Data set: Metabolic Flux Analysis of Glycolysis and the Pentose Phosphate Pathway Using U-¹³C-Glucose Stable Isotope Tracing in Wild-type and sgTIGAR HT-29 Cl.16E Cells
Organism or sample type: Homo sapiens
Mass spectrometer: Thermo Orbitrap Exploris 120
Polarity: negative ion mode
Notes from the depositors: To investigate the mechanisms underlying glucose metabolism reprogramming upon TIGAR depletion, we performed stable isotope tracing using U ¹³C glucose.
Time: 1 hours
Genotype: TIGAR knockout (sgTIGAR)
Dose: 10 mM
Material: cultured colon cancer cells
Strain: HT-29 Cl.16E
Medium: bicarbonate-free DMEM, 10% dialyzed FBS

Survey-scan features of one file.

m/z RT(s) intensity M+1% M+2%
119.9470 3 4.8e5 - -
232.9754 4 4.1e5 7 -
143.9915 5 3.7e5 - -
187.8609 5 2.0e5 - -
160.8420 5 2.4e5 - -
162.8391 5 2.3e5 - -
187.8610 6 1.8e5 - -
168.9894 7 5.2e5 - -
119.9470 7 4.8e5 - -
85.0043 8 2.2e5 - -
121.9441 9 1.9e5 - -
168.9894 10 5.3e5 - -
143.9915 10 3.5e5 - -
168.9893 12 5.2e5 - -
168.9894 14 5.3e5 - -
168.9893 15 5.4e5 - -
201.0255 15 2.6e5 - -
85.0043 17 3.4e5 - -
119.9470 18 4.7e5 - -
915.5989 20 3.1e5 56 27
516.9551 20 2.1e5 - -
160.9355 20 1.9e5 - -
407.2955 20 1.1e6 33 -
655.4216 20 8.0e5 42 -
661.4391 20 6.0e5 44 -
988.9177 20 4.4e5 28 -
614.9528 20 2.1e5 - -
659.1660 20 1.7e5 - -
443.2474 20 1.9e6 15 10
543.2964 20 1.6e6 33 -
656.9470 20 1.4e6 17 -
555.2856 20 1.2e6 32 -
822.9324 20 1.1e6 23 -
611.0630 20 1.0e6 28 -
165.0409 20 9.2e5 - -
91.0221 20 8.3e5 - -
224.0279 20 8.1e5 - -
627.0587 20 7.3e5 24 -
297.0471 20 6.9e5 - -
425.3062 20 6.0e5 28 -
149.0096 20 5.2e5 - -
299.0264 20 4.7e5 - -
585.3290 20 4.0e5 44 -
157.1234 20 3.7e5 - -
313.0785 20 3.5e5 - -
243.8993 20 3.1e5 - -
325.2173 20 2.7e5 - -
448.9676 20 2.7e5 - -
209.9490 20 2.6e5 - -
351.2328 20 2.4e5 - -
682.9401 20 2.0e5 - -
116.9725 20 1.9e5 - -
463.3794 20 1.8e5 - -
199.1704 20 1.7e5 - -
277.2173 20 1.7e5 - -
410.2215 21 9.7e5 23 -
860.5349 21 9.3e5 54 -
626.0395 21 9.3e5 23 89
417.3222 21 8.3e5 - -
242.1762 21 8.2e5 16 -
437.2406 21 8.2e5 - -
527.0882 21 6.7e5 - -
375.1849 21 5.9e5 - -
375.2420 21 5.3e5 - -
862.4447 21 4.9e5 79 -
481.2020 21 4.8e5 - -
529.0848 21 4.5e5 - -
558.2601 21 4.3e5 - -
293.1755 21 4.1e5 - -
449.1353 21 3.6e5 - -
402.1345 21 3.4e5 - -
357.1494 21 2.9e5 - -
158.9391 21 2.9e5 - -
534.2625 21 2.6e5 - -
358.9463 21 2.2e5 - -
325.3113 21 2.2e5 - -
98.9491 21 2.1e5 - -
559.2911 21 2.1e5 - -
612.9567 21 2.0e5 - -
499.3061 21 2.0e5 - -
567.2860 21 1.9e5 - -
477.3583 21 1.8e5 - -
595.1535 21 1.7e5 - -
301.1661 21 1.5e6 - -
233.1547 21 9.3e5 - -
389.2910 21 5.7e5 - -
219.1755 21 5.4e5 - -
373.0451 21 5.4e5 - -
201.0255 21 4.6e5 - -
447.0640 21 3.0e5 - -
184.9843 21 2.5e5 - -
601.0174 21 2.3e5 - -
277.1659 21 2.3e5 - -
321.2069 21 1.5e6 - -
507.2879 21 9.2e5 - -
418.9735 21 7.2e5 - -
427.0534 21 6.2e5 - -
550.2820 21 5.9e5 - -
381.2472 21 5.0e5 - -
367.2310 21 4.5e5 - -
390.2398 21 4.5e5 - -
468.9702 21 4.2e5 - -
512.9599 21 2.2e5 - -
658.5163 22 1.8e6 40 -
891.3685 22 1.4e6 56 55
791.4869 22 1.4e6 64 -
116.9286 22 1.2e6 - -
865.5023 22 1.2e6 60 -
800.3087 22 9.8e5 41 52
547.3075 22 6.9e5 - -
134.8947 22 6.2e5 - -
413.1969 22 5.3e5 - -
421.2265 22 5.2e5 - -
421.2030 22 4.6e5 - -
299.1323 22 4.0e5 - -
126.9051 22 3.7e5 - -
353.2155 22 3.1e5 - -
291.0909 22 3.1e5 - -
787.5574 22 2.3e5 - -
492.0458 22 1.8e6 - -
490.9617 22 1.6e6 - -
765.2636 22 1.4e6 46 98
309.2799 22 1.1e6 - -
368.2418 22 8.4e5 - -
211.1337 22 7.4e5 - -
793.5020 22 7.1e5 56 -
368.9765 22 6.3e5 - -
385.2362 22 5.0e5 - -
911.3460 22 4.8e5 - -
293.1796 22 1.8e6 - -
363.2515 22 1.8e6 34 -
713.3218 22 1.5e6 55 -
425.0565 22 1.2e6 - -
221.1547 22 1.0e6 - -
717.4713 22 8.9e5 35 -
78.8147 22 8.7e5 - -
203.0741 22 7.3e5 - -
407.1875 22 7.2e5 - -
340.2103 22 7.0e5 - -
656.5008 22 6.3e5 - -
285.0536 22 6.0e5 - -
79.0365 22 5.3e5 - -
295.2644 22 5.2e5 - -
121.2702 22 4.9e5 - -
322.2105 22 4.9e5 - -
743.4868 22 4.4e5 - -
477.0278 22 4.4e5 - -
487.0438 22 4.1e5 - -
359.1653 22 4.0e5 - -
78.9261 22 3.4e5 - -
121.7694 22 3.2e5 - -
751.2478 22 1.9e6 44 57
630.4850 22 1.6e6 48 -
729.2968 22 1.5e6 39 51
75.7000 22 1.3e6 - -
850.5973 22 1.2e6 49 -
201.0710 22 1.2e6 - -
487.0515 22 1.1e6 - -
309.1742 22 1.1e6 - -
865.5789 22 1.0e6 - -
753.2962 22 8.8e5 - -
318.9799 22 8.3e5 - -
75.9219 22 7.3e5 - -
727.2807 22 6.9e5 - -
890.5912 22 6.8e5 89 -
381.2317 22 6.1e5 - -
606.9745 22 5.3e5 - -
284.2622 22 5.2e5 - -
346.2070 22 5.1e5 - -
755.2953 22 4.7e5 - -
298.1296 22 4.4e5 - -
425.2575 22 3.7e5 - -
419.2392 22 3.5e5 - -
748.4926 22 3.4e5 - -
847.5835 22 2.8e5 - -
472.0564 23 1.0e6 - -
852.6108 23 7.3e5 - -
277.1809 23 6.7e5 - -
154.9906 23 5.8e5 - -
695.3122 23 5.7e5 - -
876.6133 23 3.7e5 - -
774.5074 23 3.7e5 - -
397.2266 23 3.4e5 - -
381.2409 23 3.2e5 - -
347.2035 23 1.5e6 - -
157.0239 23 8.9e5 - -
200.0120 23 8.6e5 - -
353.2003 23 5.6e5 - -
868.6054 23 5.2e5 59 -
667.2814 23 5.1e5 - -
75.8115 23 4.8e5 - -
470.0690 23 4.0e5 - -
338.1245 23 3.7e5 - -
441.0514 23 3.3e5 - -
90.0098 23 3.3e5 - -
679.2807 23 1.1e6 33 -
739.2296 23 1.0e6 48 -
299.2017 23 8.0e5 - -
90.7312 23 7.3e5 - -
277.2173 23 6.8e5 - -
775.5467 23 6.6e5 - -
828.6134 23 4.8e5 - -
719.4868 23 4.5e5 - -
723.2170 23 4.3e5 - -
426.9679 23 4.2e5 - -
193.0870 23 3.4e5 - -
93.8459 23 3.2e5 - -
269.7677 23 3.0e5 - -
864.5762 23 1.4e6 - -
814.5605 23 1.4e6 - -
840.5762 23 1.2e6 68 -
804.6122 23 1.2e6 44 -
838.5602 23 1.2e6 - -
866.5916 23 1.2e6 46 -
184.9843 23 1.2e6 - -
793.5697 23 8.9e5 - -
158.0612 23 8.2e5 - -
831.5950 23 8.0e5 - -
774.5659 23 7.7e5 - -
395.2439 23 7.1e5 - -
782.3268 23 7.0e5 - -
827.5948 23 6.0e5 - -
149.0608 23 5.1e5 - -
784.3231 23 4.9e5 - -
760.5299 23 4.1e5 - -
760.4924 23 3.6e5 - -
90.8427 23 3.5e5 - -
89.0244 23 3.3e5 - -
161.0245 23 2.1e5 - -
764.5232 24 1.6e6 - -
802.5971 24 1.3e6 43 -
772.5293 24 1.3e6 - -
277.1445 24 8.9e5 - -
824.5809 24 7.7e5 - -
280.2363 24 7.7e5 - -
91.0301 24 7.0e5 - -
775.5687 24 6.6e5 - -
777.5481 24 5.9e5 - -
734.5134 24 5.1e5 - -
800.5819 24 5.1e5 61 -
309.2048 24 5.0e5 - -
830.6269 24 5.0e5 - -
87.6166 24 4.8e5 - -
218.9862 24 4.4e5 - -
800.5630 24 4.3e5 - -
655.2624 24 4.1e5 - -
251.2017 24 3.7e5 - -
80.0557 24 2.8e5 - -
165.0409 24 1.2e6 - -
754.2952 24 1.1e6 - -
774.5417 24 1.0e6 - -
653.2652 24 8.3e5 - -
238.0721 24 8.1e5 - -
90.7313 24 7.8e5 - -
756.2929 24 6.9e5 - -
422.3277 24 6.3e5 - -
580.2680 24 6.1e5 - -
270.2520 24 5.4e5 - -
239.2017 24 5.0e5 - -
748.5499 24 5.0e5 - -
739.5110 24 4.5e5 - -
873.5663 24 3.0e5 - -
208.0727 24 2.9e5 - -
83.1703 24 2.0e5 - -
370.2784 24 1.8e6 30 -
830.5920 24 1.0e6 - -
357.1496 24 8.2e5 - -
843.5949 24 7.9e5 - -
262.9760 24 7.7e5 - -
149.0096 24 7.1e5 - -
299.0264 24 6.1e5 - -
321.2200 24 4.8e5 - -
358.1530 24 3.8e5 - -
84.7257 24 2.8e5 - -
577.3432 24 2.8e5 - -
313.2750 24 2.6e5 - -
804.5768 25 1.3e6 48 -
799.5609 25 1.2e6 - -
112.9856 25 9.7e5 - -
87.8406 25 8.1e5 - -
898.5790 25 6.4e5 38 -
839.5632 25 6.2e5 - -
599.1997 25 5.7e5 - -
280.9867 25 3.9e5 - -
698.5130 25 3.6e5 - -
741.5273 25 3.5e5 - -
319.2278 25 3.5e5 - -
283.2279 25 3.2e5 - -
433.3323 25 3.1e5 - -
761.4956 25 2.7e5 - -
82.9464 25 2.7e5 - -
299.2592 25 1.8e6 18 -
776.5444 25 1.3e6 - -
742.5388 25 1.1e6 57 -
765.5257 25 8.2e5 - -
556.2680 25 7.1e5 37 -
793.5351 25 6.5e5 38 -
812.5445 25 6.3e5 - -
554.2523 25 5.8e5 - -
716.5235 25 5.5e5 - -
597.2029 25 5.5e5 - -
734.4773 25 4.5e5 51 -
734.4969 25 4.2e5 - -
778.5583 25 3.6e5 - -
309.1530 25 3.6e5 - -
700.5278 25 3.6e5 - -
794.5737 25 2.9e5 - -
116.0717 25 2.7e5 - -
750.5647 25 2.5e5 - -
787.5315 25 2.3e5 - -
765.5036 25 2.1e5 - -
213.1860 25 1.6e6 12 -
135.0452 25 1.3e6 - -
802.5602 25 1.2e6 57 -
736.4921 25 7.5e5 - -
295.2280 25 7.1e5 - -
534.2836 25 6.8e5 - -
343.2505 25 6.4e5 - -
771.5288 25 6.2e5 - -
298.2468 25 6.1e5 - -
217.9765 25 5.7e5 - -
672.4974 25 5.0e5 42 -
760.5131 25 4.5e5 - -
87.9521 25 3.3e5 - -
582.2839 25 2.7e5 - -
869.6091 25 2.3e5 - -
825.5813 25 2.1e5 - -
844.5326 25 2.1e5 - -
239.1289 25 1.6e6 - -
736.5133 25 1.2e6 52 -
144.0455 25 1.0e6 - -
248.9733 25 7.3e5 - -
872.5632 25 5.7e5 - -
688.4924 25 4.9e5 - -
339.1813 25 4.6e5 - -
349.1444 25 4.3e5 - -
197.0203 25 4.1e5 - -
314.2160 25 4.1e5 - -
234.9837 25 3.8e5 - -
410.2347 25 3.5e5 - -
150.0019 25 3.2e5 - -
281.1734 25 3.1e5 - -
870.5474 25 2.8e5 - -
128.0354 25 2.8e5 - -
317.2123 25 2.7e5 - -
250.1449 25 2.5e5 - -
926.6103 25 2.4e5 - -
223.1704 25 2.3e5 - -
821.5662 25 2.2e5 - -
791.5194 25 2.0e5 - -
293.2122 25 1.9e5 - -
168.9894 26 9.6e5 - -
151.0401 26 5.6e5 - -
207.1391 26 4.7e5 - -
195.0662 26 4.7e5 - -
362.2911 26 4.4e5 - -
73.0295 26 3.7e5 - -
223.1340 26 3.5e5 - -
417.3222 26 2.0e5 - -
287.1500 26 1.8e5 - -
224.0564 26 1.4e6 - -
734.4605 26 1.1e6 42 -
715.5113 26 7.7e5 - -
815.5639 26 6.7e5 - -
686.4765 26 5.9e5 44 -
750.5282 26 3.8e5 46 -
255.1967 26 3.6e5 - -
821.6016 26 3.2e5 - -
712.4925 26 2.9e5 - -
211.1703 26 2.4e5 - -
287.1428 26 1.8e5 - -
121.0295 26 1.4e6 - -
197.1547 26 9.2e5 - -
273.1707 26 6.3e5 - -
311.2229 26 5.4e5 - -
285.2435 26 4.6e5 - -
717.5271 26 2.9e5 - -
745.5144 26 2.8e5 - -
201.0248 26 2.7e5 - -
343.2854 26 2.2e5 - -
555.2557 26 1.9e5 - -
477.3432 26 1.7e5 - -
185.1547 26 1.6e6 15 -
706.4300 26 7.6e5 43 -
285.1344 26 3.4e5 - -
586.9439 26 2.4e5 - -
537.3644 26 2.2e5 - -
225.0720 27 1.8e6 - -
708.4458 27 1.5e6 31 -
413.2091 27 3.4e5 - -
241.1809 27 3.3e5 - -
694.4662 27 3.3e5 - -
233.1547 27 3.0e5 - -
891.5951 27 2.1e5 - -
847.5825 27 2.0e5 - -
325.1574 27 1.9e5 - -
773.5470 27 6.9e5 - -
680.4143 27 4.4e5 51 -
224.1656 27 2.6e5 - -
632.3932 27 2.3e5 - -
